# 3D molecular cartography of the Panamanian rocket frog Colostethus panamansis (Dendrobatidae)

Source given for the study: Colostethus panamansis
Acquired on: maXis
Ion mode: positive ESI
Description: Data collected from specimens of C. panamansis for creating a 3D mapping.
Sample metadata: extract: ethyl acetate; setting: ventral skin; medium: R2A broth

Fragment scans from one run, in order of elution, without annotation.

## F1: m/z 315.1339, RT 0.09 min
mz,intensity
104.959,3
105.034,33
106.035,7
134.885,2
149.059,100
149.106,2
150.062,11
151.135,2
179.006,3
215.031,3
260.916,3
271.072,2

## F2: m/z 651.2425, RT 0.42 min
mz,intensity
111.091,7
284.005,6
330.117,6
337.106,100
338.105,25
510.817,6
521.700,6
553.731,6
567.228,7
622.034,31
623.076,8

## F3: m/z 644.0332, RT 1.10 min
mz,intensity
149.059,100
315.114,22
386.801,23
418.005,29
446.115,28
571.818,21
582.034,23
602.027,23

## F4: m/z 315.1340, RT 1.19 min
mz,intensity
105.010,2
105.034,35
106.043,9
107.039,4
113.065,4
142.975,3
149.059,100
150.063,18
159.000,2
191.011,2
200.962,2
216.067,3
264.137,3
293.905,2
300.976,2

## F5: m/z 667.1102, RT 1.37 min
mz,intensity
477.982,5
540.003,11
558.011,2
621.922,2
622.030,100
622.108,2
623.030,16
624.039,2
640.998,2

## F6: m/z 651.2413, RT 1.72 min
mz,intensity
149.065,6
291.992,6
296.153,7
337.104,100
338.101,14
362.839,5
505.733,7
552.819,7
585.782,10
622.025,18

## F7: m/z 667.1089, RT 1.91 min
mz,intensity
477.983,4
540.002,10
621.968,4
622.029,100
623.032,20

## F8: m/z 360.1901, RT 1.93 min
mz,intensity
105.033,100
113.099,6
140.100,5
149.060,20
163.076,59
279.041,6
293.786,7
300.849,6
323.876,7

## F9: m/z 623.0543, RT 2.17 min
mz,intensity
289.943,5
291.939,5
329.960,4
331.955,10
351.960,9
353.954,5
393.971,26
395.967,5
413.977,16
415.973,13
455.988,19
457.983,7
475.994,24
477.990,42
540.007,100
541.009,14
558.017,31

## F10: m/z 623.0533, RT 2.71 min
mz,intensity
289.941,7
331.954,10
351.959,8
373.967,4
393.971,21
395.966,5
413.977,14
415.972,15
455.987,17
457.983,7
475.993,21
477.990,36
478.990,5
540.007,100
541.006,12
558.017,29
559.018,6

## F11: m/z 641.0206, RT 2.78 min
mz,intensity
149.063,100
319.911,72
325.817,65
338.220,69
436.834,65
448.836,62
497.782,77

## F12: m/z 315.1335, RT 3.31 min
mz,intensity
105.033,58
106.038,4
119.085,4
149.060,100
149.095,7
150.060,11
184.941,3
223.927,4
260.077,3
260.924,3

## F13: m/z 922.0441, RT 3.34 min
mz,intensity
301.848,87
339.878,87
644.013,75
645.016,100
664.915,77
747.625,93
892.826,77

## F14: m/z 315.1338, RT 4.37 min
mz,intensity
105.035,56
106.035,4
112.077,4
147.984,4
149.060,100
150.064,11
162.975,4
170.960,4
177.084,4
232.815,5

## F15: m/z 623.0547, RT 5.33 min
mz,intensity
289.943,5
329.958,4
331.954,10
351.960,6
393.972,18
413.977,11
415.972,10
455.987,17
457.981,5
475.993,20
477.988,33
478.988,4
540.005,100
541.010,10
558.017,30

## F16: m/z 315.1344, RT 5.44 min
mz,intensity
105.033,59
139.081,3
144.093,3
149.060,100
150.038,4
150.064,11
197.012,3
197.138,3
202.918,3
211.018,3
223.131,3
240.978,4
253.191,3
257.926,3
259.921,3
266.953,3
270.113,4
300.228,3

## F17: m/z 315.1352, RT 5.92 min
mz,intensity
105.032,31
106.036,5
111.043,3
115.085,3
149.059,100
150.059,12
165.896,3
184.033,3
186.932,3
214.987,4
215.014,4
238.922,3
267.913,4
270.889,4
277.902,3
282.874,4
311.387,3
313.138,4

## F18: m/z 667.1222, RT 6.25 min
mz,intensity
336.967,3
352.936,2
386.361,2
468.964,3
540.008,12
540.315,2
622.029,100
623.029,13

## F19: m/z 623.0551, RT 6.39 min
mz,intensity
287.949,5
289.944,8
290.929,5
331.955,12
333.949,7
351.963,9
393.972,22
411.984,6
413.979,13
415.975,14
455.988,21
457.987,6
475.995,24
477.991,36
478.990,6
540.008,100
541.011,14
558.020,37

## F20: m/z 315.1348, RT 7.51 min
mz,intensity
105.035,79
105.068,6
149.032,7
149.060,100
150.064,32
151.066,5
163.938,5
196.990,8
199.907,6
226.978,5
242.955,7
284.029,5
313.042,6

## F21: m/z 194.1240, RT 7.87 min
mz,intensity
106.075,4
107.050,40
108.032,6
112.997,4
118.973,4
121.084,4
133.060,6
135.043,100
135.071,4
137.043,4
137.057,4
138.893,6
140.912,4
162.040,6
166.979,4
171.026,11
173.029,4
176.981,11

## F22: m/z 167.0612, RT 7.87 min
mz,intensity
115.004,8
120.089,11
122.994,9
133.011,46
134.012,24
135.009,13
136.990,7
148.996,8
150.965,6
151.024,100
153.023,14
157.013,6
167.058,25

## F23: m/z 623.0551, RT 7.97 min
mz,intensity
269.936,5
287.948,4
289.943,7
311.949,5
331.954,13
351.961,8
353.955,5
393.971,22
413.977,15
415.973,12
455.989,18
457.986,7
475.994,19
477.988,37
478.986,5
540.006,100
541.008,12
558.017,31

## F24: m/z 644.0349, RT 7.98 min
mz,intensity
149.057,100
237.166,30
286.939,30
300.167,30
321.125,34
359.840,42
389.909,37
407.065,38
415.054,34
446.798,38
476.976,34
490.229,40
501.992,36
513.798,37
566.576,51
582.030,47
602.024,97
603.039,30

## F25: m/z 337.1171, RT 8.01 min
mz,intensity
143.119,60
151.990,63
178.958,45
233.128,57
244.131,100
247.953,59
263.905,58
287.023,47
297.351,47

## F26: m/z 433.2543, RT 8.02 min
mz,intensity
103.123,12
112.076,8
148.115,5
164.108,5
182.115,7
183.109,13
194.116,6
215.078,6
221.167,5
222.150,37
249.162,12
265.157,7
271.099,6
387.197,95
388.179,100
389.185,27
390.176,10
431.221,7

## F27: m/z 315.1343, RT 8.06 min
mz,intensity
95.052,5
105.034,64
109.103,6
122.099,3
128.103,3
133.019,3
149.060,100
150.066,14
155.974,3
164.920,3
183.911,4
215.016,6
265.985,3
268.209,4
304.824,3
313.204,3

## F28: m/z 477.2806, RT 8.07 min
mz,intensity
124.078,5
163.111,5
168.072,8
170.111,5
190.125,7
191.105,17
237.110,7
248.162,5
276.159,5
294.171,20
295.170,7
386.191,7
414.195,14
432.203,100
433.208,23
434.224,6
456.720,5
475.248,5

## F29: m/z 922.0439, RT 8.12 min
mz,intensity
214.023,65
299.026,60
337.101,63
414.746,57
431.042,57
612.630,54
622.049,100
626.664,50
646.941,71
715.156,51
742.750,80
747.882,77
811.991,49

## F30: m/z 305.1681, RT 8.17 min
mz,intensity
138.070,66
158.138,56
163.040,73
191.060,87
207.055,49
210.047,54
211.050,48
222.003,56
261.082,100
264.911,57
272.978,50
